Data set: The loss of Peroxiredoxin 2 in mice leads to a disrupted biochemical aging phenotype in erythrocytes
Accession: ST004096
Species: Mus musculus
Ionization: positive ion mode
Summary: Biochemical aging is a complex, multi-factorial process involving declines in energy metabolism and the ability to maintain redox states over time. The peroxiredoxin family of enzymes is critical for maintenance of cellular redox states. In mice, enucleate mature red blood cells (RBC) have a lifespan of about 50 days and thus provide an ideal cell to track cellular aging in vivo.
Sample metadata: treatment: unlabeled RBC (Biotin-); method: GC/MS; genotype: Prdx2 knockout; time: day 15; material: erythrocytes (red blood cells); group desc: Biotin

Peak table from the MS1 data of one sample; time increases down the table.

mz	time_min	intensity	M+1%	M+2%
356.1	17.89	1.0e5	-	-
55.1	17.90	1.0e5	-	-
428.8	17.90	1.0e5	-	-
324.2	17.90	7.2e4	-	-
203.6	17.91	6.5e4	-	-
222.1	17.91	7.4e4	-	-
340.2	17.92	6.4e4	-	-
204.5	17.92	1.1e5	-	-
401.1	17.92	6.6e4	-	-
280.0	17.93	9.1e4	-	-
415.0	17.93	8.0e4	-	-
59.3	17.93	7.9e4	-	-
190.4	17.94	1.1e5	-	-
357.1	17.94	6.3e4	-	-
192.4	17.94	1.3e5	-	-
269.2	17.94	8.3e4	-	-
222.2	17.94	8.1e4	-	-
252.5	17.94	6.2e4	-	-
71.9	17.95	9.3e4	-	-
146.4	17.95	9.3e4	-	-
268.0	17.95	7.1e4	-	-
428.9	17.96	1.0e5	-	-
204.0	17.96	7.3e4	-	-
131.1	17.96	7.1e4	-	-
431.2	17.97	6.7e4	-	-
132.1	17.97	6.5e4	-	-
134.7	17.97	6.3e4	-	-
133.8	17.97	6.1e4	-	-
266.2	17.97	8.8e4	-	-
78.1	17.97	7.3e4	-	-
132.5	17.98	1.1e5	-	-
72.0	17.98	8.9e4	-	-
340.2	17.98	7.2e4	-	-
284.1	17.98	6.7e4	-	-
204.3	17.99	8.1e4	-	-
265.1	17.99	1.3e5	-	-
59.0	17.99	9.6e4	-	-
251.2	17.99	6.7e4	-	-
430.2	18.00	6.5e4	-	-
328.0	18.02	7.2e4	-	-
